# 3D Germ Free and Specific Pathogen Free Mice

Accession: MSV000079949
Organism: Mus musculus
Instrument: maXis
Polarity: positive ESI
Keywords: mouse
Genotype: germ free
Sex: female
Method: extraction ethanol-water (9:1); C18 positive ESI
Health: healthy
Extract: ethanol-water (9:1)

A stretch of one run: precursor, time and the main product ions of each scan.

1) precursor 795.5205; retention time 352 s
216.9141:10 227.8728:9 240.1293:12 344.0591:9 363.2042:8 409.2545:100 410.2564:27 433.2341:9 451.1449:9 497.2364:9 523.1871:9 616.1202:9 646.9554:10 735.0533:11

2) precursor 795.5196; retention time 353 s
120.0796:10 178.1174:11 184.0719:15 195.0011:12 238.9755:11 259.1239:12 409.0619:10 409.2537:100 409.3249:12 410.2575:50 417.2235:12 435.1643:11 497.1345:11 552.4720:11

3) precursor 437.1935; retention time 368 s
105.0325:9 119.0851:11 136.9306:11 138.9079:10 172.0732:10 187.0806:10 284.1648:10 303.1138:10 311.1030:13 323.1525:10 362.2128:9 391.1480:17 412.9392:9 437.1930:100

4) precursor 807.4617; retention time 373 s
120.1146:12 127.0797:12 307.1049:10 357.1911:11 391.2504:12 392.2405:10 393.2613:15 437.1945:100 438.1941:45 439.2025:13 453.1618:12 454.2457:10 490.3026:12 595.1401:11

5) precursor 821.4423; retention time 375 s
119.0910:9 355.3532:11 357.2079:14 405.2187:13 407.2393:18 437.1917:100 438.1968:39 439.2654:12 448.2292:10 453.1642:12 474.1305:10 490.2766:11 520.9813:9 671.3414:9

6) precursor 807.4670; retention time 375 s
319.8170:6 321.1408:8 389.2116:9 393.2552:17 393.3285:7 402.2529:7 436.6889:6 437.1943:100 437.2512:8 438.1949:24 453.1879:6 453.3107:7 455.1767:7 498.2580:9

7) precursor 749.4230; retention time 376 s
104.1116:9 136.0874:7 235.0737:9 265.1327:8 365.2357:8 409.1345:8 432.1799:8 437.0368:10 437.1934:100 437.2622:14 438.1945:33 439.1974:19 459.6717:8 663.0063:8

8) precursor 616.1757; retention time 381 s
103.0576:11 111.0801:8 164.9363:9 184.0722:8 337.2811:9 345.9465:8 359.1964:10 360.0409:11 436.1816:8 523.4745:8 555.1582:8 557.1635:30 580.1876:12 616.1736:100

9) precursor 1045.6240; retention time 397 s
104.1084:12 483.2422:8 502.2852:6 520.3405:100 521.3438:26 522.3435:11 542.3221:23 543.3216:10 544.3408:22 545.3450:12 546.3554:9 568.3399:8 569.3596:10 591.3151:6

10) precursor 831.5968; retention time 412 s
104.1096:37 115.0752:21 184.0735:26 233.1719:13 291.2141:14 459.2434:25 460.2482:17 479.3253:11 502.2934:17 518.3243:100 519.3228:18 520.3306:17 522.3579:14 553.1321:12

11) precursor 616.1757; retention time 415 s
104.1116:14 184.0747:15 261.1891:8 348.2187:9 353.2123:8 397.1137:8 459.2672:9 475.2079:11 555.1644:14 556.1607:8 557.1682:41 558.1714:11 567.3882:9 616.1774:100

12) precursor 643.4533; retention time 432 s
120.0929:4 125.0021:4 184.0714:13 215.0740:4 244.2193:4 317.2088:100 318.2098:36 319.2186:8 343.2233:7 349.2342:80 350.2385:16 351.3210:4 433.2722:5 536.5769:4

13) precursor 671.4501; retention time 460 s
111.0444:5 152.9933:5 250.8553:5 319.2245:12 331.1918:6 347.2179:100 348.2205:40 349.2243:7 349.2628:7 374.1238:5 375.2500:6 385.1934:5 465.3574:5 616.1733:7

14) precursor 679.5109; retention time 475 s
184.0741:12 185.0820:6 197.1417:7 203.1089:7 292.2333:8 297.1814:6 304.1925:5 308.2415:5 348.2151:6 349.2784:5 351.2504:100 352.2496:16 379.2127:5 397.2720:5

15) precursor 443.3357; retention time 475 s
95.0720:9 135.0922:8 137.0958:9 175.0770:10 177.0897:9 183.0674:8 209.1391:10 231.2100:8 279.1539:9 304.9175:10 305.1918:10 309.2808:11 311.2817:9 443.3334:100

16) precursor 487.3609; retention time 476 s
102.9667:11 147.1154:13 150.9691:12 155.0136:11 156.9476:14 161.1289:14 213.1220:15 225.0401:14 239.9261:12 290.0623:16 361.2899:15 430.2851:12 430.4253:12 487.3630:100

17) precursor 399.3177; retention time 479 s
95.0856:69 100.9716:59 107.0878:55 142.0816:59 167.0903:60 168.1016:55 175.1481:51 297.3495:70 305.0426:49 336.3199:54 337.1115:64 343.2286:66 382.2344:51 397.2365:100

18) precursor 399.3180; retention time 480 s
97.0672:82 121.1014:79 157.0973:88 169.0981:74 175.1167:86 183.1295:75 185.1364:74 213.1717:100 215.1703:77 223.1449:86 228.0564:82 231.0138:82 245.2175:82 397.4191:82

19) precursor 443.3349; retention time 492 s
97.1064:17 121.1015:13 141.0672:16 144.9538:16 190.1330:13 231.0351:12 257.0807:11 273.0242:13 277.2380:14 295.1738:13 331.2107:14 351.1611:14 387.3000:20 443.3353:100

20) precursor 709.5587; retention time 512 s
97.1006:4 184.0756:10 306.3257:4 309.1747:4 347.3497:4 351.2477:9 353.2667:100 354.2691:27 354.3130:4 355.2724:5 378.3033:9 379.2816:84 380.2840:24 381.2895:4

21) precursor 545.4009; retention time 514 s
89.0571:8 105.0712:8 137.0749:10 152.0531:7 242.2823:8 281.1803:7 304.2654:7 369.1157:8 379.2763:11 424.1593:7 487.3047:8 487.3574:8 503.0518:7 545.4010:100

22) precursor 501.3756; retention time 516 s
109.0655:12 113.0540:6 115.0388:10 164.9312:6 169.0877:7 179.0687:6 211.0698:8 215.1819:6 251.1171:6 254.1503:7 256.2653:6 287.2697:7 313.1859:7 501.3759:100

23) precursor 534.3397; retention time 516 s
112.0375:10 120.0079:10 125.0976:9 159.0793:9 222.1097:9 277.0822:10 330.9536:10 351.1310:9 381.9199:12 422.2130:25 423.2166:17 457.3525:11 461.4000:10 534.3390:100

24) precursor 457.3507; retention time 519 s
107.0881:7 134.0894:7 136.0044:6 151.0478:6 221.1927:6 232.1850:8 247.0830:6 296.2304:6 313.2990:6 319.1919:8 391.0966:6 395.1918:7 429.8661:7 457.3508:100

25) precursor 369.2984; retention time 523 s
95.0936:11 107.0943:11 111.1181:15 123.1137:11 134.1033:11 169.1088:14 191.1818:12 231.1080:13 257.7669:11 316.3925:18 324.3280:94 325.3316:30 326.3286:13 369.2961:100

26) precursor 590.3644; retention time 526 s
121.1022:14 156.0722:13 180.0460:13 215.1144:12 223.0933:19 234.1496:26 262.1427:27 305.1729:12 398.3540:13 419.2150:16 474.2614:16 479.2476:18 531.3503:18 590.3615:100

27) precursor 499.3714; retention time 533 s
135.1198:13 162.1291:20 163.1127:16 190.1241:26 196.0740:14 200.1056:16 206.1170:14 208.1306:23 218.1137:25 236.1277:100 239.1138:13 254.1365:52 330.1651:15 442.2896:18

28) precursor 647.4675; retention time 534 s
93.0687:18 118.0926:14 194.9928:15 205.1023:13 293.2091:16 315.2113:17 359.1356:14 363.1739:14 393.3115:14 410.8248:14 505.3281:14 591.3870:18 612.2137:17 647.4705:100

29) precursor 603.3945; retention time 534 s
123.0955:14 153.1013:13 157.0869:13 233.0783:15 275.1360:13 290.9565:14 301.1210:13 361.2112:17 364.2541:14 381.2665:13 488.1950:14 543.3694:37 544.3837:17 603.3962:100

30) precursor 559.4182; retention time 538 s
97.0712:10 158.0632:9 193.0606:10 230.0392:11 277.0528:9 285.2353:11 286.8322:9 300.8118:9 335.2241:11 367.1560:9 391.3244:11 403.2622:9 516.3365:9 559.4180:100

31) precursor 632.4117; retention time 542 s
216.1379:15 278.7887:17 334.1737:18 351.2350:16 408.1587:17 460.2596:30 503.2881:17 520.2933:27 572.3966:34 572.4991:18 629.4210:22 629.4953:19 630.4022:45 632.4145:100

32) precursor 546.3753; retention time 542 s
171.1045:12 217.1257:15 234.0630:13 234.1482:12 299.3443:11 378.2278:14 416.2393:14 434.2488:50 434.3275:16 435.2540:11 437.1159:11 543.2739:14 543.3701:13 546.3745:100

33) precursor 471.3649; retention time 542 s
101.9868:8 137.0516:8 151.9820:9 173.0943:10 181.9503:10 212.2032:9 215.0622:10 251.0445:8 311.1295:9 313.2700:9 372.1696:9 414.2773:10 468.3471:8 471.3654:100

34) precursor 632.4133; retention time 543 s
251.0894:12 301.2169:14 316.1480:12 373.2408:11 377.2370:45 460.2659:24 502.2601:17 520.2872:22 572.3895:27 573.3834:21 573.4337:20 576.3934:16 630.4171:14 632.4130:100

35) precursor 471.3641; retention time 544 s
98.0706:15 139.0276:13 140.0711:19 178.0674:12 184.8931:12 209.1164:11 247.1420:12 301.2152:11 331.1310:11 387.2335:12 400.1623:11 425.1922:11 467.6976:12 471.3644:100

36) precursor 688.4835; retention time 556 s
101.0993:18 186.1252:23 233.1690:15 244.1617:15 291.2146:20 320.2535:14 332.2914:37 381.2967:100 457.1860:16 479.3332:13 546.3683:13 685.4868:13 686.4279:16 688.4739:18

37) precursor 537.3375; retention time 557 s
193.0552:14 213.0744:28 237.1302:22 257.0514:13 278.1382:14 310.0412:13 417.2845:17 425.2568:15 477.3163:14 478.4022:16 481.2805:15 535.3243:28 535.4852:14 537.3389:100

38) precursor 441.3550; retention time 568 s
90.9544:9 131.0817:8 165.0872:8 184.0697:8 201.0013:8 259.1471:9 303.1469:9 317.0005:11 378.2579:9 381.3145:8 393.1983:10 403.2780:9 438.2104:8 441.3546:100

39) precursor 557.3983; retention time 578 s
109.0679:20 149.0682:22 152.0782:22 169.1114:23 190.8988:21 197.0825:45 199.0618:21 223.0541:24 239.0572:37 241.0735:100 297.1414:31 385.1716:23 419.2785:20 509.4539:23

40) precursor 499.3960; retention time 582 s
98.0349:11 121.1078:11 135.1176:14 137.1353:13 162.9103:13 195.1011:15 202.1524:11 257.2428:11 273.1057:11 387.2562:14 392.3071:11 419.0122:11 427.1447:13 499.3920:100

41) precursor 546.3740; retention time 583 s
155.0728:14 181.0461:22 183.0680:19 222.1127:22 240.1198:17 279.1732:12 293.1708:100 294.1725:17 294.2172:12 311.2900:12 391.2812:24 433.3122:14 499.3747:15 546.3670:38

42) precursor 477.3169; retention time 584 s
100.0485:12 153.0556:21 196.1739:12 208.1335:12 243.1926:14 253.0572:12 310.1176:14 311.2949:19 329.2007:14 365.1958:20 366.1957:32 475.3062:12 475.3651:27 477.3182:100

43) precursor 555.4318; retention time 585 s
151.0762:21 162.1268:16 181.1213:52 208.1328:27 216.0983:30 234.1093:42 236.1284:100 237.1288:18 252.1209:42 254.1333:27 334.1257:17 386.2358:16 446.2483:50 553.3754:29

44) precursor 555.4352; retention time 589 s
163.1156:22 180.1391:22 208.1327:21 218.1166:33 234.1126:46 236.1281:33 237.1320:20 252.1229:44 254.1391:100 255.1425:21 303.1563:20 386.2268:36 446.2478:34 498.3567:29

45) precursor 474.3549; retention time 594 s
84.0459:26 149.0234:28 150.0287:13 217.1954:12 229.1380:14 250.1004:17 305.1258:15 361.1943:21 361.8155:11 362.2270:44 363.2317:13 471.4453:15 472.3355:17 474.3531:100

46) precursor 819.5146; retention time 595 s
184.0744:37 185.0796:5 225.1023:5 236.8718:4 413.2625:9 415.2804:5 426.3596:5 428.2792:6 429.2380:100 430.2458:26 430.3833:4 431.2455:9 431.3456:15 642.2862:4

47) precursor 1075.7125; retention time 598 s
90.9790:5 413.2633:64 414.2684:13 475.4252:5 477.3299:4 573.3992:5 590.4894:6 628.3196:7 644.3657:4 685.4349:100 685.5300:4 686.4369:28 687.4438:8 909.5097:4

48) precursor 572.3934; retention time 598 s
133.1012:15 147.0482:18 194.1336:14 220.1320:18 233.1883:13 248.1299:38 266.1414:22 267.1503:16 288.1114:17 349.1374:15 460.2755:33 512.3716:17 513.3727:20 572.3917:100

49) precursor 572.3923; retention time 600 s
174.1265:23 177.0879:21 202.9449:22 209.1222:26 220.0881:25 223.0675:20 248.1306:49 266.1407:29 400.2461:32 460.2661:41 461.2994:43 462.2824:22 512.3730:40 572.3931:100

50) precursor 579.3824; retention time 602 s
87.0441:8 123.1217:8 219.0677:8 242.2826:8 245.1291:9 281.1724:8 284.8251:9 374.0303:9 467.2558:15 522.3038:9 577.2678:9 577.3646:16 577.4521:8 579.3826:100

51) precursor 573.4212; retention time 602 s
220.0963:19 239.0522:17 247.1037:29 255.1271:12 290.7497:15 316.2390:12 331.1625:12 331.2334:19 349.2589:12 365.3324:12 437.2565:14 443.2772:12 571.4396:13 573.4214:100

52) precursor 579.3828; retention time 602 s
119.9728:12 156.1664:15 249.1202:11 261.2014:12 284.8181:11 382.2103:11 409.1541:13 465.2520:12 467.2593:29 468.2603:23 491.2480:15 561.4508:11 577.3655:34 579.3823:100

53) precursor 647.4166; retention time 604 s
114.0669:13 203.1352:23 214.1196:12 223.1070:12 235.1356:24 263.1284:16 281.1393:20 312.3247:16 318.1774:14 386.2298:12 511.8259:12 587.3856:16 645.4973:28 647.4167:100

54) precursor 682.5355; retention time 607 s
239.0950:58 423.2829:78 465.3256:56 477.3154:71 495.2622:100 496.2682:56 551.3281:75 552.3262:85 607.3901:75 638.4971:74 663.4567:90 664.4588:80 679.4417:49 680.4399:70

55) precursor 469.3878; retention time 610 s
85.0663:6 97.1039:6 101.0799:8 105.0716:7 133.0672:6 151.1066:7 184.9044:6 193.1163:5 215.1015:7 317.1111:6 369.1326:5 454.3577:6 467.2915:5 469.3867:100

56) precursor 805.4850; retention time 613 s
163.1149:20 184.0726:27 215.1402:21 305.1596:18 323.1764:18 415.1715:64 416.1746:29 430.2221:22 471.2327:100 472.2369:33 527.2949:72 528.2974:18 551.2987:18 675.3508:19

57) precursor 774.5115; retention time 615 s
184.0728:20 200.1171:5 289.1696:5 295.1154:8 399.2398:6 636.4686:7 696.4974:6 710.9968:5 714.4951:13 715.4868:9 716.5047:6 770.9850:7 772.4980:20 774.5110:100

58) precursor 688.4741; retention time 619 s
205.0893:8 251.0932:11 269.1082:11 308.1477:9 453.9900:6 575.3801:6 576.3513:6 577.3399:7 628.4470:11 631.4200:12 632.4285:7 685.4335:17 686.4586:51 688.4736:100

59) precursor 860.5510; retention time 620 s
117.0924:16 194.1139:19 208.9263:16 219.1244:16 232.9299:16 245.1487:16 257.1184:16 297.1539:16 305.9794:51 376.1722:24 856.4621:35 857.4678:48 858.5161:26 860.5487:100

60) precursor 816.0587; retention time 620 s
117.0893:38 175.1339:28 184.0738:100 215.1420:39 233.1734:32 276.8437:26 627.5464:30 628.5294:22 629.5428:22 707.5444:19 756.5480:61 800.5813:22 814.5128:30 816.0520:70

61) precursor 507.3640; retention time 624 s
90.0938:17 95.0848:15 184.8872:16 185.8862:14 215.1089:14 252.1135:13 282.2781:15 283.1572:14 339.1476:12 341.1897:15 395.2378:29 396.2467:13 442.8076:14 507.3642:100

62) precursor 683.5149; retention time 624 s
200.1228:13 211.0928:13 215.1648:16 262.1425:13 308.1467:100 309.1651:21 326.1541:15 340.3420:13 480.3266:14 496.2620:14 519.2850:16 519.3609:18 626.4504:31 681.5579:13

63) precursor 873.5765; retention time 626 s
186.1247:19 200.1254:21 406.2608:22 407.1387:20 425.4047:20 451.2424:19 587.5506:24 590.4790:20 590.5563:19 615.5013:26 756.5552:19 813.5577:35 871.6096:24 873.5738:100

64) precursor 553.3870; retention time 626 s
93.0688:19 98.9266:20 117.0000:22 120.0862:16 371.2344:25 377.3106:16 386.1774:17 441.3069:17 494.2714:16 511.5135:16 530.8634:17 550.6235:51 551.6219:18 553.3874:100

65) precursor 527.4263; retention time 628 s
107.9702:12 124.0860:11 163.1137:10 184.8860:11 193.1932:10 227.0910:9 227.2258:10 273.1786:10 281.0708:10 299.1557:11 381.3261:11 457.3239:10 465.4015:10 527.4288:100

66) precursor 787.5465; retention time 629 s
123.0937:16 157.1199:18 184.0721:100 247.2077:16 291.1237:17 291.9791:17 305.1507:29 309.2096:15 351.2543:19 451.9953:16 459.2552:16 670.5997:20 705.5858:29 727.5180:30

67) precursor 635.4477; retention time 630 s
124.0902:12 242.0741:14 244.1011:12 284.8153:15 410.2010:12 476.1792:13 482.5341:18 483.5426:12 521.3063:27 522.3032:12 523.3177:12 525.3452:15 633.4297:78 635.4477:100

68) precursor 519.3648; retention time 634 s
151.1160:13 176.0678:11 189.1644:11 191.0304:11 217.9377:14 268.0902:14 288.8354:11 318.3115:12 331.3157:12 363.1788:12 407.2418:20 516.3500:14 517.3875:20 519.3600:100

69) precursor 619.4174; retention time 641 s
253.0046:13 264.2576:13 292.1659:12 324.2832:12 374.1979:16 420.3489:13 507.2255:12 552.9830:13 573.3581:21 585.3998:12 615.5844:13 616.5925:21 617.4227:16 619.4188:100

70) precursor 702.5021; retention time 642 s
123.1157:8 142.9622:8 157.1238:25 177.1128:9 209.1336:9 215.1658:10 321.2796:8 349.2637:10 357.1577:8 435.3644:8 462.3055:8 518.9231:8 685.8712:8 702.5114:100

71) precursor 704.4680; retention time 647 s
83.0920:17 99.0836:16 115.0794:16 125.1355:17 157.1203:25 215.1411:15 226.9620:16 273.2179:15 347.2642:16 471.0921:27 627.3234:17 701.5112:100 701.9715:15 702.5052:48

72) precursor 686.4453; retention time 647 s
117.0926:38 157.0991:39 185.1229:38 190.8998:44 203.1299:75 209.8270:41 215.1586:39 222.1394:38 233.1719:45 242.2836:48 261.1696:56 554.2034:43 683.4494:68 686.4413:100

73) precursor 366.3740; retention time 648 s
80.9473:51 85.1019:58 86.0629:66 95.0890:58 100.0764:52 107.0862:61 111.1497:58 114.0913:52 123.1183:61 149.1290:88 183.1866:76 211.1312:65 324.3233:100 366.3688:88

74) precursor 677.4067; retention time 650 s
139.0858:14 249.1078:14 259.1495:15 264.0493:15 276.9825:14 313.2732:14 325.2997:15 360.8969:14 388.3011:19 551.3309:17 559.5104:19 560.5424:14 675.4662:18 677.4034:100

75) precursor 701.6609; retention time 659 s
240.2162:7 244.2386:7 294.2655:8 372.9269:7 389.0415:7 414.3401:6 459.4158:9 501.5850:7 532.3876:8 566.9778:6 589.5086:9 698.6006:7 699.1066:8 701.6614:100

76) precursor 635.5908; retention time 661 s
149.0113:4 157.1848:5 292.2990:4 318.9254:4 379.4025:4 443.8613:4 491.4341:4 521.4276:6 521.4877:4 523.4385:21 524.4415:6 631.5488:4 633.5749:41 635.5905:100

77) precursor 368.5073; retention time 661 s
111.1427:24 116.0819:26 149.1740:24 156.0751:24 164.1419:31 251.1607:21 254.0202:21 259.2176:24 284.8624:28 293.7079:34 295.0279:26 299.8796:31 324.3991:100 344.2032:39

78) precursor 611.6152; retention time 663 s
87.0837:15 177.1640:42 193.2055:13 195.1560:15 221.1395:30 241.0674:14 248.8625:14 313.3172:100 314.3186:26 553.6301:61 554.6319:40 555.6371:21 565.8098:20 609.7747:16

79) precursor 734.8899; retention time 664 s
184.1543:100 185.1558:6 208.1966:5 255.2007:4 553.6276:4 554.6292:4 565.6298:4 673.7695:5 675.7794:4 699.7632:6 730.8398:4 731.8438:7 732.8439:8 734.8818:10

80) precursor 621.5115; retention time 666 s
110.1155:15 133.0203:17 151.1783:14 177.1048:15 264.3238:21 287.2262:13 313.2478:55 315.1681:16 456.2842:13 485.1935:13 534.7435:14 553.5094:19 554.5082:17 619.5034:100

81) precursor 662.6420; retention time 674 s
70.0416:8 231.2280:8 245.1658:7 301.2090:7 394.3342:8 408.0398:8 420.3982:8 438.3422:8 497.4934:8 550.4902:13 551.4828:8 607.5157:11 655.6644:7 662.6412:100

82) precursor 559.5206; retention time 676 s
97.0681:17 127.0518:14 219.0650:14 277.1874:14 280.1740:16 284.8450:15 335.1686:14 404.9239:14 513.4089:14 515.3176:24 516.3137:19 557.3577:15 557.4545:18 559.5199:100

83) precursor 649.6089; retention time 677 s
167.1089:5 213.1238:19 229.1205:5 264.3289:4 378.3175:4 477.4272:4 518.4506:4 535.4401:8 537.4576:11 538.4651:7 589.5764:9 647.5934:47 647.7177:4 649.6080:100

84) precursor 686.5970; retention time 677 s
133.1173:29 161.1325:25 177.1587:27 222.8713:25 242.9088:28 257.2179:27 317.0749:28 353.0004:25 373.1976:27 435.0803:25 482.4978:25 521.5135:28 594.7453:27 686.5916:100

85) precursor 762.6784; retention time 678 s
184.1138:100 193.1811:18 200.1733:14 206.1873:28 235.2121:19 239.1710:16 325.2872:14 429.3806:14 595.2833:14 649.6062:16 702.7782:13 710.6583:13 760.7603:46 760.9976:19

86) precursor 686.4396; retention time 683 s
90.0669:30 151.1078:31 261.1678:30 288.9360:32 307.2011:31 311.9261:31 337.1902:53 411.3474:39 563.4597:38 567.4094:33 683.4369:38 684.1621:33 684.4288:44 686.4340:100

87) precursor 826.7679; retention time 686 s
327.2688:31 334.2330:30 350.3375:27 397.3681:27 477.4109:100 651.2062:27 653.5827:29 697.6438:32 719.7151:30 740.4265:29 756.7249:65 757.7224:27 823.7224:39 824.7034:27

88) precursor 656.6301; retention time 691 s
113.1081:13 165.0896:13 171.0066:12 218.9715:12 264.2009:13 277.2053:13 371.2456:11 396.9070:12 399.3585:13 432.3326:14 459.4184:12 544.4742:23 546.4847:17 656.6276:100

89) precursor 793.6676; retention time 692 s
111.1420:13 215.1586:12 216.9763:13 218.0347:13 245.1773:15 259.2575:13 299.1207:11 308.2214:12 316.3190:12 352.8783:16 571.1454:12 631.2499:12 656.6550:14 793.6644:100

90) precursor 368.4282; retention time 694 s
72.0590:7 84.8871:9 87.1028:8 95.0883:8 134.0442:7 184.8809:7 193.1117:12 213.1182:8 273.1477:7 307.3131:8 324.3289:44 325.3336:28 349.3249:12 368.4293:100

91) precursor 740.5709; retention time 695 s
74.9682:31 233.0777:33 244.1373:41 308.1555:100 326.1677:40 376.9858:34 391.2852:45 505.6812:33 552.4121:35 575.4302:63 576.4304:44 577.4391:31 684.5164:49 740.5659:65
